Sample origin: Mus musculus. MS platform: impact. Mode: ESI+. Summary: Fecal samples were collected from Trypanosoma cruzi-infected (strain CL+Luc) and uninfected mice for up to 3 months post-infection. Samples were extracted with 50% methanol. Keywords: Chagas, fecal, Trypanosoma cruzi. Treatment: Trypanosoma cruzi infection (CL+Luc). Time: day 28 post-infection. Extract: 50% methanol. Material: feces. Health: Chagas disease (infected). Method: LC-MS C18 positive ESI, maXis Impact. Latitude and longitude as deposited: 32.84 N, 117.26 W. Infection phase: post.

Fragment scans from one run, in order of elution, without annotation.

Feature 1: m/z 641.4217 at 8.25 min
strong (>30%): 641.418
medium (5-30%): 117.094
weak (<5%): 108.090 117.056 157.124 175.136 233.180 313.199 331.183 361.228 389.254 447.258 447.287 505.295 505.340 612.415 612.915 621.392

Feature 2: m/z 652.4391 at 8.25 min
strong (>30%): 117.095 337.272
medium (5-30%): 115.081 157.109 157.128 175.136 233.177 313.199 338.276 433.237 447.292 477.301 491.289 549.324 649.419 649.914 650.073 650.425

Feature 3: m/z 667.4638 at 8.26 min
strong (>30%): 663.934 664.433
medium (5-30%): 117.096 131.075 133.088 175.134 634.931 637.410 663.447 664.934 665.433 665.482
weak (<5%): 191.133 233.178 389.256 521.330

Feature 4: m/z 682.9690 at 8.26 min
strong (>30%): 117.094 679.456 679.959
medium (5-30%): 103.041 131.075 133.090 175.136 205.107 233.178 477.267 535.299 649.442 678.953 679.913 680.469 681.401 681.455

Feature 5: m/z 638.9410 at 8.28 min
strong (>30%): 99.084 117.055 117.095 157.126 175.135 233.178 389.253 447.259 447.294 505.302 612.415 612.916 635.430
medium (5-30%): 313.197 331.214 613.414 621.382 635.933

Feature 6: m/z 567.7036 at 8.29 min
strong (>30%): 567.702
medium (5-30%): 108.089 117.094 133.091 175.136 313.201 331.210 371.241 389.247 437.236 447.293 491.305 495.274 505.327 553.318 563.371 565.351 565.402

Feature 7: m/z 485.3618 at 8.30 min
strong (>30%): 485.361
medium (5-30%): 483.383

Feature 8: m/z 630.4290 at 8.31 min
strong (>30%): 99.086 117.060 117.095 133.091 175.134 177.115 233.176 389.214 389.253 433.277 447.256 447.293 505.296 563.340 564.346 607.401 621.382
medium (5-30%): 371.241

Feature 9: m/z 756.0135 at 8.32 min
strong (>30%): 99.084 115.079 117.095 157.106 157.126 175.136 186.126 233.178 752.503 753.008
medium (5-30%): 87.049 103.043 215.146 505.332 565.320 623.359 739.446 751.999

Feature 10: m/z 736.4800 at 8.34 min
strong (>30%): 736.478
medium (5-30%): 117.095
weak (<5%): 99.087 103.043 157.107 157.124 175.135 186.127 233.177 313.199 331.210 389.248 405.208 447.294 521.294 579.343 637.375 695.416

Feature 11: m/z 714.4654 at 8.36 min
strong (>30%): 714.465
weak (<5%): 103.044 117.095 157.108 175.135 186.128 233.178 331.211 361.187 371.243 389.254 419.224 447.296 477.269 535.311 593.352 651.394 709.436

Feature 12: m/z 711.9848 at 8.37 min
strong (>30%): 103.042 117.095 157.108 175.135 233.178 313.200 419.226 505.337 651.394 708.483 709.432
medium (5-30%): 87.049 205.108 331.210 389.251 447.292 593.354 710.433

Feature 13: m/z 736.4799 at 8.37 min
strong (>30%): 736.480
medium (5-30%): 117.095 175.135
weak (<5%): 99.085 103.043 157.107 157.126 186.128 233.176 313.200 389.255 405.206 447.292 463.251 505.333 563.382 637.374 695.417

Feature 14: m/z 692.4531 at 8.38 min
strong (>30%): 692.452
medium (5-30%): 117.094
weak (<5%): 99.084 103.043 115.079 157.125 175.136 186.128 233.176 331.211 375.198 389.250 433.245 447.291 491.281 549.323 607.363 665.403

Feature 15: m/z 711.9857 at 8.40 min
strong (>30%): 117.095 175.135 708.479 708.788 708.974 709.118 709.453
medium (5-30%): 99.084 103.042 115.079 157.126 233.179 389.250 419.226 447.290 477.266 593.358 710.458

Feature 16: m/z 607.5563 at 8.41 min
strong (>30%): 369.353
medium (5-30%): 95.090 109.105 123.119 135.121 149.135 163.152 177.166 179.182 189.167 203.181 205.197 215.181 217.197 243.213 257.228 285.259 370.357

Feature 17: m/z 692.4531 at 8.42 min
strong (>30%): 692.451
medium (5-30%): 117.095
weak (<5%): 99.083 103.043 157.106 157.125 175.136 186.129 233.176 375.199 389.250 433.239 447.292 491.283 549.322 665.406 689.453 690.461

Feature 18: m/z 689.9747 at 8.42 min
strong (>30%): 87.050 99.084 103.042 117.094 175.135 186.126 233.175 389.252 433.249 447.294 491.282 505.330 549.332 607.362 665.412 686.467 686.967 687.443

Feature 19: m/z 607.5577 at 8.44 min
strong (>30%): 369.353 370.357
medium (5-30%): 95.090 109.105 121.104 123.120 135.120 149.136 163.151 177.167 179.182 189.166 203.182 205.198 217.198 243.214 257.229 285.259

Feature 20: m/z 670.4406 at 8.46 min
strong (>30%): 670.439
medium (5-30%): 117.094 175.137
weak (<5%): 99.085 117.058 157.106 186.127 313.198 389.215 389.254 447.266 447.285 505.300 563.345 621.382 641.433 641.933 667.491

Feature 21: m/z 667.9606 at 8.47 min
strong (>30%): 117.095 175.136 447.263 621.375 664.452 664.764 665.097 665.430 665.770
medium (5-30%): 117.059 157.107 186.128 233.177 389.216 505.299 563.342 641.442 641.943

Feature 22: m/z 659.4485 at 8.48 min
strong (>30%): 99.086 115.079 117.058 117.095 133.089 175.135 233.179 389.220 447.253 505.298 563.345 621.383
medium (5-30%): 108.090 157.128 175.098 188.108 656.429 657.461

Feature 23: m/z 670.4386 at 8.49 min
strong (>30%): 670.438
medium (5-30%): 117.095
weak (<5%): 117.059 157.107 157.124 175.137 233.178 313.195 331.178 331.210 389.212 389.247 447.257 447.295 505.297 563.341 621.388 641.435

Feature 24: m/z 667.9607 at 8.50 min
strong (>30%): 117.096 641.438 664.451 664.766 665.095 665.432
medium (5-30%): 117.057 157.106 175.137 233.174 389.215 447.289 505.304 563.342 621.379 641.939 664.960 665.767

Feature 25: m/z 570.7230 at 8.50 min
strong (>30%): 117.096 175.136 313.201 389.249 393.212 447.292 451.248 498.312 505.336 567.335
medium (5-30%): 99.084 115.081 133.089 162.910 331.210 411.250 440.277 509.288

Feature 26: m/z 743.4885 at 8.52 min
strong (>30%): 743.487
medium (5-30%): 117.095 175.136 233.178
weak (<5%): 99.085 157.109 157.124 186.129 389.249 419.224 447.290 477.270 505.334 535.307 563.373 593.354 651.393 709.438

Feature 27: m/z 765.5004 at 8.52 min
strong (>30%): 765.501
medium (5-30%): 117.094 175.135 447.291
weak (<5%): 99.085 103.043 157.107 157.125 186.129 233.175 389.250 463.252 505.334 521.292 579.339 637.376 695.420 753.459

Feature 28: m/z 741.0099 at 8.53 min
strong (>30%): 117.095 157.126 175.135 186.127 389.253
medium (5-30%): 87.048 99.085 103.043 115.079 157.106 233.177 313.201 419.223 447.292 535.309 593.351 651.389 709.434

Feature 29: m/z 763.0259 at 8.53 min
strong (>30%): 117.094 157.107 157.126 175.136 186.127 215.147 233.179 389.251 405.211 447.295 637.377 759.509 760.008
medium (5-30%): 103.043 505.337 579.340 695.416 753.464

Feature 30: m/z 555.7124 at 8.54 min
strong (>30%): 223.067 225.045 285.013 299.063 355.072
medium (5-30%): 117.095 224.067 226.046 267.004 281.054 286.011 300.065 313.202 356.071 357.070 371.100 373.087 447.291
